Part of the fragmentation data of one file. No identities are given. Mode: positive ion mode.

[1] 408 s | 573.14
230.143 / 20; 410.319 / 8; 441.274 / 6; 443.359 / 5; 452.115 / 11; 453.238 / 4; 482.190 / 5; 510.264 / 5; 511.469 / 6; 512.156 / 12; 513.113 / 6; 528.224 / 7; 537.307 / 6; 542.419 / 7; 554.261 / 43; 555.328 / 100; 556.211 / 15; 563.075 / 8

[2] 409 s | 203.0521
82.090 / 9; 83.085 / 11; 112.014 / 8; 113.141 / 5; 142.063 / 100; 156.942 / 10; 158.177 / 8; 183.167 / 28; 184.136 / 6; 185.058 / 21; 186.095 / 6; 192.103 / 24

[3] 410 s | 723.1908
381.087 / 37; 382.131 / 28; 383.111 / 24; 527.187 / 27; 577.595 / 18; 604.271 / 15; 609.262 / 23; 611.462 / 15; 663.940 / 22; 664.973 / 20; 680.427 / 20; 681.536 / 21; 688.408 / 14; 689.330 / 21; 706.269 / 72; 707.349 / 100; 708.318 / 41; 715.156 / 17

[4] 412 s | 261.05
86.044 / 10; 129.101 / 71; 130.171 / 13; 148.191 / 35; 171.112 / 4; 172.189 / 16; 173.170 / 30; 190.230 / 5; 199.046 / 4; 201.132 / 7; 214.122 / 9; 215.154 / 10; 224.072 / 5; 225.224 / 8; 226.193 / 6; 242.175 / 85; 243.187 / 100; 244.251 / 64

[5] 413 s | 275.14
156.140 / 100; 157.089 / 93; 158.183 / 45; 174.044 / 8; 184.105 / 10; 185.165 / 8; 186.089 / 63; 193.147 / 12; 215.229 / 9; 230.279 / 11; 238.021 / 7; 239.016 / 13; 244.187 / 12; 256.184 / 91; 257.233 / 53; 258.175 / 30; 259.327 / 10; 265.334 / 64

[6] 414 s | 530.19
347.259 / 44; 348.258 / 32; 349.232 / 81; 350.277 / 16; 365.219 / 42; 366.312 / 39; 367.197 / 92; 408.004 / 28; 409.051 / 31; 410.141 / 16; 468.311 / 17; 469.188 / 100; 470.261 / 20; 473.492 / 19; 511.242 / 96; 512.251 / 49; 520.098 / 24; 520.871 / 18

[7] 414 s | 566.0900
341.033 / 13; 424.377 / 14; 434.397 / 15; 445.238 / 29; 446.165 / 20; 451.471 / 24; 452.212 / 17; 493.251 / 16; 504.716 / 17; 506.319 / 24; 507.426 / 13; 521.086 / 26; 522.249 / 15; 547.265 / 100; 548.238 / 41; 549.239 / 17; 556.256 / 37; 557.115 / 24

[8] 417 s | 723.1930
527.011 / 13; 560.417 / 15; 576.204 / 13; 593.456 / 13; 594.309 / 13; 602.297 / 18; 608.405 / 13; 633.369 / 18; 662.290 / 21; 678.298 / 21; 679.329 / 19; 686.244 / 16; 687.426 / 12; 704.318 / 100; 705.432 / 63; 706.407 / 15; 712.882 / 13; 713.976 / 17

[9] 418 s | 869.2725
526.573 / 7; 527.284 / 100; 605.477 / 10; 607.368 / 6; 642.432 / 7; 644.485 / 8; 686.431 / 11; 706.085 / 7; 707.309 / 6; 755.327 / 7; 767.461 / 7; 808.116 / 13; 809.301 / 9; 825.517 / 6; 849.538 / 17; 850.520 / 28; 851.370 / 24; 852.456 / 13

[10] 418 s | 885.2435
542.237 / 21; 543.271 / 29; 621.369 / 26; 622.428 / 24; 660.379 / 43; 691.334 / 21; 702.330 / 40; 703.435 / 24; 704.410 / 22; 737.402 / 19; 791.448 / 43; 792.437 / 30; 841.547 / 19; 847.632 / 20; 865.375 / 73; 866.449 / 100; 867.416 / 79; 868.378 / 35

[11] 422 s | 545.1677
364.424 / 11; 365.212 / 100; 373.461 / 8; 382.315 / 8; 383.373 / 8; 397.255 / 10; 398.281 / 8; 424.245 / 8; 425.304 / 8; 437.829 / 8; 498.273 / 9; 500.119 / 8; 509.321 / 8; 526.302 / 48; 527.313 / 45; 528.264 / 18; 535.060 / 10; 536.043 / 19

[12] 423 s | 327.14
211.251 / 14; 226.150 / 11; 229.196 / 16; 236.177 / 13; 237.210 / 13; 252.074 / 11; 267.317 / 12; 280.198 / 11; 281.329 / 12; 282.178 / 24; 283.142 / 16; 284.165 / 10; 290.213 / 13; 308.208 / 100; 309.171 / 57; 310.197 / 28; 317.155 / 19; 317.978 / 11

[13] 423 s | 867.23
603.395 / 40; 604.448 / 18; 640.423 / 18; 642.482 / 71; 643.473 / 23; 666.455 / 28; 684.411 / 54; 685.663 / 21; 705.232 / 57; 747.197 / 21; 773.388 / 46; 774.527 / 23; 807.274 / 75; 808.325 / 18; 847.592 / 100; 848.645 / 72; 849.516 / 56; 850.373 / 36

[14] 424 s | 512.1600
305.200 / 8; 331.307 / 5; 332.315 / 6; 349.211 / 7; 350.153 / 9; 374.200 / 22; 391.356 / 13; 392.119 / 100; 422.193 / 6; 451.367 / 19; 452.177 / 50; 467.295 / 7; 468.174 / 11; 493.216 / 18; 494.203 / 27; 495.182 / 20; 503.190 / 6; 510.607 / 26

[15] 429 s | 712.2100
527.329 / 28; 543.181 / 17; 549.285 / 21; 565.237 / 20; 583.368 / 20; 591.124 / 27; 592.222 / 65; 596.309 / 18; 650.462 / 19; 651.353 / 16; 667.235 / 51; 668.342 / 18; 675.339 / 16; 692.545 / 26; 693.348 / 100; 694.269 / 87; 695.395 / 26; 702.466 / 15

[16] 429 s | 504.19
341.139 / 14; 342.084 / 21; 357.308 / 12; 372.370 / 16; 375.223 / 16; 388.319 / 16; 390.377 / 13; 413.275 / 17; 443.237 / 22; 459.256 / 27; 461.325 / 13; 467.205 / 12; 468.340 / 22; 485.288 / 100; 486.280 / 90; 487.258 / 21; 494.133 / 27; 495.030 / 35

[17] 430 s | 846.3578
343.126 / 10; 596.367 / 19; 687.318 / 14; 701.367 / 11; 715.330 / 11; 727.317 / 12; 728.262 / 13; 732.309 / 12; 733.444 / 17; 746.512 / 19; 747.413 / 18; 787.262 / 20; 803.375 / 19; 804.329 / 15; 812.240 / 13; 829.396 / 100; 830.435 / 75; 831.378 / 20

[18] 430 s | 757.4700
372.235 / 19; 518.439 / 17; 594.039 / 21; 596.281 / 17; 636.276 / 17; 643.226 / 17; 696.167 / 22; 697.191 / 19; 712.292 / 35; 713.393 / 23; 726.376 / 26; 734.338 / 27; 735.364 / 22; 736.219 / 18; 738.321 / 96; 739.296 / 100; 740.205 / 39; 747.265 / 22

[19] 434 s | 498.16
335.247 / 20; 369.242 / 15; 377.083 / 24; 378.193 / 15; 382.215 / 12; 384.192 / 18; 385.309 / 12; 437.180 / 23; 440.338 / 13; 453.147 / 23; 454.320 / 15; 462.222 / 12; 467.301 / 14; 479.297 / 100; 480.293 / 59; 481.329 / 17; 488.437 / 14; 489.111 / 13

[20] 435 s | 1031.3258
527.239 / 22; 528.200 / 34; 596.605 / 11; 709.631 / 25; 710.651 / 11; 787.738 / 11; 788.660 / 39; 789.554 / 13; 801.653 / 13; 802.379 / 18; 803.555 / 14; 919.667 / 18; 960.825 / 15; 988.528 / 12; 996.639 / 12; 1004.776 / 11; 1014.591 / 100; 1015.665 / 34

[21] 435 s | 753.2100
429.194 / 37; 471.236 / 14; 573.170 / 14; 632.153 / 20; 633.239 / 23; 639.284 / 13; 663.470 / 14; 692.302 / 40; 693.159 / 22; 694.088 / 13; 708.285 / 16; 729.986 / 27; 730.892 / 14; 734.201 / 100; 735.216 / 73; 736.147 / 17; 743.186 / 28; 744.099 / 14

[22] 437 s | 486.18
323.298 / 14; 324.266 / 13; 358.293 / 13; 365.185 / 100; 366.282 / 17; 370.433 / 13; 372.331 / 12; 386.337 / 12; 425.192 / 35; 426.127 / 16; 441.275 / 25; 442.311 / 14; 449.451 / 12; 455.239 / 14; 467.281 / 94; 468.206 / 64; 476.171 / 20; 477.001 / 14

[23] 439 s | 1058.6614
391.371 / 10; 463.333 / 32; 481.418 / 7; 594.406 / 23; 671.555 / 6; 707.513 / 86; 708.589 / 8; 742.588 / 20; 814.506 / 100; 815.518 / 10; 832.584 / 6; 945.622 / 40; 946.775 / 8; 986.705 / 19; 1030.672 / 13; 1039.928 / 6; 1040.691 / 35; 1041.693 / 7

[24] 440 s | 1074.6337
479.326 / 13; 610.486 / 8; 723.493 / 52; 724.520 / 22; 732.614 / 8; 758.514 / 24; 829.762 / 13; 830.510 / 76; 831.527 / 35; 961.700 / 26; 962.710 / 14; 1002.772 / 17; 1003.628 / 9; 1038.672 / 7; 1046.712 / 11; 1055.844 / 12; 1056.633 / 100; 1057.658 / 28

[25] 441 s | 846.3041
698.192 / 28; 699.295 / 22; 724.992 / 26; 726.178 / 21; 756.016 / 25; 764.290 / 19; 771.428 / 22; 785.352 / 27; 786.440 / 22; 801.566 / 19; 802.360 / 21; 810.580 / 18; 823.927 / 25; 826.739 / 24; 827.407 / 100; 828.365 / 75; 829.489 / 26; 836.046 / 22

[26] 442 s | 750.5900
579.416 / 34; 587.501 / 25; 588.339 / 34; 630.318 / 22; 660.450 / 33; 668.439 / 33; 669.532 / 54; 689.337 / 35; 690.229 / 29; 705.411 / 32; 719.645 / 53; 727.588 / 61; 728.494 / 66; 731.349 / 70; 732.296 / 100; 733.263 / 48; 740.615 / 51; 741.489 / 33

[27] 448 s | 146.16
110.003 / 10; 112.113 / 18; 129.171 / 100

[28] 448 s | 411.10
245.133 / 5; 291.099 / 54; 305.071 / 14; 320.130 / 6; 321.108 / 6; 322.163 / 9; 323.175 / 12; 351.085 / 100; 352.141 / 5; 365.333 / 11; 366.399 / 20; 380.741 / 9; 387.346 / 5; 392.277 / 17; 393.203 / 20; 401.126 / 24; 401.970 / 37; 402.925 / 7

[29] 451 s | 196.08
109.141 / 21; 125.056 / 24; 134.989 / 17; 151.101 / 93; 152.043 / 49; 153.014 / 35; 153.975 / 19; 165.088 / 38; 165.929 / 21; 167.151 / 100; 168.147 / 24; 169.090 / 34; 172.043 / 19; 177.113 / 82; 178.136 / 71; 179.159 / 17; 180.190 / 19; 181.217 / 21

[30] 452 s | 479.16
305.132 / 61; 373.035 / 29; 388.428 / 23; 419.041 / 26; 420.218 / 27; 432.200 / 26; 433.312 / 64; 434.355 / 44; 435.348 / 20; 443.064 / 21; 448.217 / 40; 448.989 / 24; 460.278 / 91; 461.164 / 96; 462.192 / 20; 469.191 / 100; 469.816 / 88; 470.446 / 47

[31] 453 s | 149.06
102.054 / 23; 130.072 / 100; 131.090 / 29

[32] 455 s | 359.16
178.063 / 27; 179.162 / 35; 180.147 / 99; 227.115 / 33; 228.192 / 47; 242.207 / 20; 270.192 / 18; 271.260 / 23; 274.268 / 24; 276.785 / 27; 289.865 / 20; 290.967 / 18; 315.392 / 30; 340.296 / 100; 341.351 / 51; 342.218 / 37; 349.854 / 68; 350.882 / 46

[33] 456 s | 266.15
120.084 / 18; 134.052 / 18; 144.116 / 19; 165.989 / 31; 205.066 / 38; 206.220 / 67; 207.219 / 31; 219.018 / 18; 220.214 / 14; 221.221 / 32; 222.105 / 16; 223.038 / 13; 235.202 / 15; 237.157 / 13; 247.138 / 100; 248.132 / 98; 249.093 / 48; 257.261 / 15

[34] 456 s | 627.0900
464.319 / 19; 467.305 / 37; 497.226 / 15; 506.275 / 22; 507.091 / 22; 509.346 / 14; 566.238 / 28; 567.239 / 19; 580.041 / 16; 582.371 / 32; 583.404 / 22; 584.335 / 17; 591.293 / 18; 596.256 / 15; 608.291 / 77; 609.306 / 100; 610.365 / 23; 617.236 / 18

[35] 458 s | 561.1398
219.123 / 27; 399.323 / 32; 414.386 / 19; 433.213 / 25; 440.246 / 16; 441.137 / 22; 446.393 / 22; 447.282 / 19; 471.291 / 17; 500.206 / 27; 501.282 / 17; 516.203 / 24; 517.234 / 46; 518.189 / 21; 532.217 / 26; 542.207 / 73; 543.310 / 100; 544.289 / 79

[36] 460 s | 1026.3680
521.182 / 19; 576.577 / 20; 683.524 / 20; 701.542 / 26; 802.635 / 17; 862.934 / 22; 893.357 / 20; 897.171 / 27; 911.563 / 33; 965.759 / 18; 980.441 / 20; 981.303 / 21; 983.229 / 27; 1006.693 / 100; 1007.753 / 71; 1008.515 / 56; 1009.335 / 67; 1015.569 / 32

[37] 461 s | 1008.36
672.699 / 18; 689.188 / 18; 844.486 / 21; 877.277 / 25; 890.956 / 22; 891.819 / 21; 935.079 / 21; 962.472 / 36; 963.562 / 37; 964.537 / 31; 972.533 / 22; 977.500 / 36; 979.465 / 27; 984.897 / 20; 988.479 / 76; 989.380 / 100; 990.402 / 74; 991.510 / 34

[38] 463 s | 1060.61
463.327 / 23; 479.397 / 18; 707.512 / 32; 708.549 / 55; 709.548 / 20; 723.447 / 57; 744.585 / 22; 814.586 / 26; 815.593 / 72; 816.522 / 100; 817.508 / 34; 946.650 / 38; 947.576 / 38; 987.722 / 18; 988.680 / 22; 1032.630 / 17; 1041.725 / 27; 1042.692 / 25

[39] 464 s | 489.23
244.275 / 10; 260.314 / 10; 324.345 / 10; 326.290 / 14; 342.213 / 13; 357.273 / 19; 371.362 / 13; 372.230 / 10; 373.314 / 10; 374.348 / 18; 376.364 / 19; 399.208 / 10; 445.298 / 13; 446.397 / 11; 453.296 / 15; 470.406 / 66; 471.346 / 100; 472.396 / 30

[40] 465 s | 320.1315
174.105 / 5; 188.188 / 10; 203.237 / 9; 204.176 / 54; 210.992 / 7; 229.130 / 26; 230.192 / 7; 259.237 / 7; 260.223 / 11; 261.269 / 29; 274.167 / 12; 275.261 / 10; 276.173 / 5; 283.147 / 8; 301.200 / 100; 302.209 / 50; 303.189 / 37; 304.241 / 9

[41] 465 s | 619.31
277.164 / 12; 396.275 / 20; 438.369 / 14; 456.240 / 22; 471.371 / 11; 487.287 / 11; 490.330 / 12; 498.287 / 15; 505.452 / 14; 517.344 / 96; 527.253 / 47; 558.386 / 11; 574.321 / 30; 575.320 / 14; 576.294 / 12; 600.299 / 100; 601.396 / 66; 602.459 / 15

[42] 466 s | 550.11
207.105 / 21; 208.118 / 44; 387.289 / 16; 403.027 / 15; 420.371 / 20; 421.268 / 26; 429.145 / 15; 430.237 / 21; 435.368 / 17; 436.459 / 23; 450.264 / 16; 489.017 / 19; 490.112 / 15; 505.354 / 28; 519.163 / 15; 531.243 / 100; 532.272 / 73; 533.214 / 15

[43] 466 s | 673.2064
331.310 / 19; 347.186 / 29; 348.306 / 31; 509.211 / 57; 510.258 / 100; 511.238 / 36; 524.947 / 16; 526.316 / 15; 544.344 / 16; 553.359 / 18; 598.132 / 16; 614.358 / 18; 628.453 / 33; 629.406 / 91; 630.432 / 19; 654.189 / 92; 655.243 / 87; 656.321 / 42

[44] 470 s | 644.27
301.332 / 17; 437.037 / 13; 481.292 / 19; 482.252 / 15; 496.241 / 15; 497.281 / 20; 515.359 / 21; 524.329 / 11; 527.208 / 14; 528.382 / 25; 531.436 / 13; 582.258 / 13; 599.340 / 20; 600.369 / 23; 608.186 / 26; 625.348 / 100; 626.286 / 89; 627.292 / 30

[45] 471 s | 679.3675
507.442 / 13; 509.436 / 30; 516.327 / 19; 527.373 / 28; 549.300 / 19; 550.292 / 13; 559.158 / 13; 564.512 / 16; 580.315 / 18; 618.361 / 13; 634.525 / 41; 635.377 / 17; 636.443 / 14; 642.369 / 14; 660.350 / 100; 661.321 / 62; 662.199 / 32; 669.219 / 15

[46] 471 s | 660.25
269.219 / 15; 329.216 / 100; 330.250 / 8; 343.206 / 88; 344.250 / 13; 462.502 / 10; 480.375 / 9; 492.396 / 20; 494.333 / 54; 495.444 / 9; 506.371 / 48; 528.405 / 9; 531.415 / 8; 544.333 / 15; 615.318 / 20; 641.331 / 51; 642.275 / 21; 643.325 / 16

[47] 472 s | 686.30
343.050 / 15; 344.086 / 12; 501.090 / 12; 515.328 / 13; 523.607 / 14; 527.344 / 34; 528.367 / 16; 555.294 / 15; 558.401 / 19; 566.388 / 14; 568.412 / 13; 570.378 / 15; 624.468 / 13; 641.473 / 15; 642.420 / 21; 667.401 / 100; 668.316 / 66; 669.300 / 38

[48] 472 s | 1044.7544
391.395 / 22; 463.370 / 43; 481.412 / 12; 594.472 / 33; 693.471 / 17; 707.518 / 93; 708.514 / 27; 728.584 / 24; 800.554 / 100; 801.548 / 37; 814.551 / 18; 931.711 / 43; 932.714 / 21; 945.699 / 12; 972.747 / 28; 973.728 / 15; 1016.738 / 14; 1026.623 / 27

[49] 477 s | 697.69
355.404 / 5; 429.390 / 8; 527.248 / 100; 528.248 / 28; 529.385 / 8; 549.050 / 5; 550.165 / 4; 581.369 / 6; 583.335 / 5; 678.413 / 8; 679.423 / 10; 680.345 / 10; 689.354 / 5

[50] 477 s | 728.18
224.082 / 64; 384.966 / 51; 403.044 / 17; 527.303 / 30; 543.297 / 34; 565.102 / 32; 580.360 / 18; 594.461 / 17; 608.180 / 25; 610.219 / 17; 613.390 / 16; 666.692 / 21; 668.443 / 16; 683.635 / 21; 685.547 / 17; 709.305 / 90; 710.350 / 100; 711.520 / 16

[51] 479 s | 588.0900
246.061 / 73; 425.326 / 15; 440.239 / 23; 442.237 / 14; 458.421 / 20; 472.162 / 20; 497.055 / 19; 498.313 / 16; 527.104 / 29; 528.143 / 21; 543.091 / 30; 544.368 / 16; 551.281 / 13; 557.302 / 14; 558.320 / 14; 569.215 / 100; 570.228 / 75; 571.230 / 51

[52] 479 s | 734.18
230.112 / 19; 391.126 / 6; 392.137 / 14; 451.914 / 8; 527.269 / 14; 543.221 / 16; 571.376 / 5; 572.193 / 13; 613.473 / 14; 614.114 / 100; 672.428 / 5; 674.142 / 35; 689.326 / 14; 690.248 / 14; 698.408 / 6; 715.379 / 28; 716.393 / 31; 717.476 / 12

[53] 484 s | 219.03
148.196 / 9; 156.163 / 6; 175.189 / 22; 182.180 / 14; 200.109 / 100; 201.117 / 88

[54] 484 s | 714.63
208.078 / 25; 527.308 / 60; 528.277 / 48; 535.303 / 19; 544.264 / 31; 566.127 / 19; 567.499 / 26; 584.305 / 14; 585.503 / 20; 593.170 / 18; 598.219 / 19; 599.404 / 18; 653.458 / 15; 669.360 / 25; 695.288 / 100; 696.349 / 73; 697.294 / 33; 698.223 / 17

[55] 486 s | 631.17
423.233 / 9; 465.155 / 10; 468.354 / 11; 469.336 / 11; 483.193 / 18; 494.231 / 13; 502.225 / 15; 510.288 / 16; 513.343 / 9; 516.432 / 10; 570.364 / 19; 586.053 / 24; 594.293 / 13; 612.298 / 100; 613.306 / 62; 614.598 / 13; 621.007 / 17; 622.192 / 13

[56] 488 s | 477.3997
226.234 / 7; 305.227 / 15; 314.173 / 7; 316.187 / 13; 329.259 / 8; 347.265 / 8; 348.234 / 11; 364.221 / 10; 365.228 / 7; 387.131 / 100; 405.223 / 14; 432.191 / 11; 433.334 / 10; 434.461 / 8; 447.234 / 7; 458.272 / 66; 459.251 / 70; 460.296 / 24

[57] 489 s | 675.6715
333.155 / 29; 338.393 / 90; 407.303 / 64; 408.175 / 33; 466.729 / 52; 527.139 / 68; 528.099 / 95; 529.187 / 35; 546.397 / 18; 556.307 / 19; 557.281 / 21; 558.363 / 30; 612.350 / 18; 630.392 / 50; 639.557 / 22; 656.313 / 91; 657.279 / 100; 658.337 / 57

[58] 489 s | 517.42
175.000 / 30; 245.960 / 22; 345.345 / 33; 365.314 / 34; 370.323 / 23; 371.350 / 20; 387.295 / 20; 399.214 / 39; 400.412 / 20; 402.292 / 20; 403.251 / 38; 426.154 / 34; 443.363 / 26; 482.345 / 27; 498.288 / 63; 499.239 / 100; 500.287 / 88; 507.651 / 38

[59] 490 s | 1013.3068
347.247 / 9; 509.201 / 34; 510.248 / 8; 527.266 / 22; 671.300 / 51; 672.360 / 18; 689.299 / 56; 690.300 / 16; 791.346 / 11; 833.336 / 63; 834.413 / 26; 851.278 / 100; 852.285 / 50; 893.278 / 12; 953.305 / 87; 954.344 / 44; 995.436 / 14; 996.437 / 6

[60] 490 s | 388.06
118.099 / 44; 208.107 / 59; 214.147 / 11; 226.162 / 10; 260.269 / 8; 270.255 / 53; 271.221 / 81; 297.112 / 13; 298.175 / 10; 304.305 / 8; 328.363 / 8; 344.257 / 8; 345.268 / 15; 352.256 / 13; 369.386 / 23; 370.218 / 100; 371.233 / 27; 379.009 / 14

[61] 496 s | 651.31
245.953 / 17; 368.222 / 18; 382.465 / 19; 400.083 / 22; 453.109 / 21; 456.297 / 20; 503.269 / 35; 504.299 / 28; 505.186 / 18; 519.018 / 24; 522.253 / 47; 590.347 / 20; 591.316 / 22; 606.355 / 22; 608.267 / 26; 632.271 / 100; 633.245 / 84; 634.236 / 57

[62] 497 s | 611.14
367.016 / 34; 421.234 / 39; 449.159 / 32; 463.315 / 20; 483.281 / 28; 491.304 / 25; 495.198 / 20; 497.374 / 22; 513.353 / 22; 549.515 / 25; 551.130 / 23; 552.097 / 23; 566.282 / 32; 567.410 / 26; 592.269 / 97; 593.248 / 100; 594.287 / 71; 609.565 / 28

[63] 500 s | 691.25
347.215 / 29; 348.239 / 27; 349.313 / 8; 365.153 / 21; 366.201 / 21; 367.178 / 7; 509.244 / 27; 510.217 / 76; 511.241 / 23; 527.254 / 43; 528.289 / 100; 529.251 / 24; 570.268 / 8; 629.658 / 16; 630.350 / 78; 631.330 / 19; 672.233 / 44; 673.325 / 19

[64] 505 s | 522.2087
162.171 / 16; 180.097 / 100; 181.108 / 52; 344.270 / 11; 353.022 / 13; 361.253 / 8; 395.274 / 13; 410.438 / 11; 434.270 / 9; 443.205 / 10; 467.543 / 9; 480.472 / 9; 487.246 / 11; 505.245 / 59; 506.267 / 38; 507.297 / 17; 514.287 / 12; 514.982 / 10

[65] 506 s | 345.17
140.125 / 10; 175.047 / 27; 197.225 / 20; 203.060 / 11; 228.174 / 83; 233.129 / 11; 245.241 / 12; 255.242 / 18; 256.200 / 11; 264.082 / 19; 284.339 / 11; 285.358 / 12; 300.218 / 14; 309.309 / 16; 310.327 / 18; 326.228 / 74; 327.241 / 100; 328.287 / 35

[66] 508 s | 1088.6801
479.280 / 14; 723.389 / 48; 724.461 / 13; 737.463 / 12; 746.598 / 9; 751.395 / 13; 772.465 / 17; 844.485 / 100; 845.625 / 38; 975.676 / 35; 976.723 / 14; 1016.762 / 13; 1017.855 / 10; 1060.742 / 15; 1061.738 / 8; 1069.657 / 21; 1070.639 / 74; 1071.625 / 23

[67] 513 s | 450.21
180.197 / 27; 223.018 / 65; 271.175 / 21; 289.126 / 6; 318.171 / 8; 330.366 / 17; 332.357 / 7; 365.234 / 9; 381.090 / 43; 403.026 / 100; 404.148 / 9; 405.227 / 8; 406.282 / 7; 407.396 / 6; 414.416 / 12; 431.231 / 22; 432.285 / 28; 433.251 / 16

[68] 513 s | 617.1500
454.291 / 24; 455.273 / 16; 456.264 / 16; 470.240 / 21; 489.284 / 17; 501.221 / 24; 502.196 / 15; 517.368 / 23; 555.364 / 17; 556.157 / 18; 557.260 / 17; 572.167 / 31; 573.392 / 44; 574.427 / 27; 586.471 / 19; 598.283 / 100; 599.211 / 99; 600.325 / 69

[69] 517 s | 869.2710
366.040 / 5; 527.264 / 47; 528.261 / 100; 529.293 / 33; 628.169 / 4; 689.182 / 5; 757.292 / 7; 773.268 / 4; 810.375 / 10; 826.576 / 9; 827.741 / 6; 828.645 / 4; 851.559 / 12; 852.548 / 16; 853.367 / 23; 854.401 / 18; 855.427 / 5

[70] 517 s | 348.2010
130.171 / 8; 147.096 / 10; 185.155 / 41; 187.180 / 9; 227.212 / 23; 231.266 / 7; 234.258 / 7; 257.282 / 14; 259.299 / 13; 273.119 / 6; 274.327 / 7; 289.288 / 6; 305.276 / 8; 311.228 / 12; 319.338 / 7; 329.171 / 100; 330.235 / 55; 331.244 / 18

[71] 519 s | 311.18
181.157 / 7; 195.143 / 5; 197.182 / 6; 210.204 / 9; 213.241 / 11; 248.295 / 7; 250.285 / 5; 251.266 / 4; 264.240 / 5; 265.133 / 4; 274.188 / 23; 275.203 / 6; 292.202 / 100; 293.211 / 42; 294.223 / 9

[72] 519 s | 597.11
310.176 / 17; 368.409 / 16; 426.256 / 13; 434.300 / 18; 435.271 / 21; 467.268 / 14; 468.415 / 29; 481.331 / 16; 483.309 / 30; 506.285 / 14; 509.270 / 14; 534.329 / 13; 551.648 / 14; 552.382 / 21; 553.360 / 19; 578.340 / 100; 579.293 / 65; 580.319 / 16

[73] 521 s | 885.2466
543.246 / 18; 544.257 / 21; 689.274 / 16; 695.319 / 14; 756.829 / 20; 757.555 / 16; 771.421 / 33; 787.468 / 65; 795.510 / 16; 841.424 / 17; 842.261 / 26; 843.406 / 15; 859.437 / 15; 867.514 / 63; 868.421 / 100; 869.386 / 72; 870.475 / 20; 876.623 / 17

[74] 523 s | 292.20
118.039 / 100; 175.132 / 45; 273.221 / 4; 274.161 / 5; 275.237 / 12

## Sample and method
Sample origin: Bacillus
Acquired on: LTQ FT
Method: nanoDESI LTQ FT
Material: bacterial colony
Dataset: MS/MS networking guided analysis of molecule and gene cluster families - Figure 1
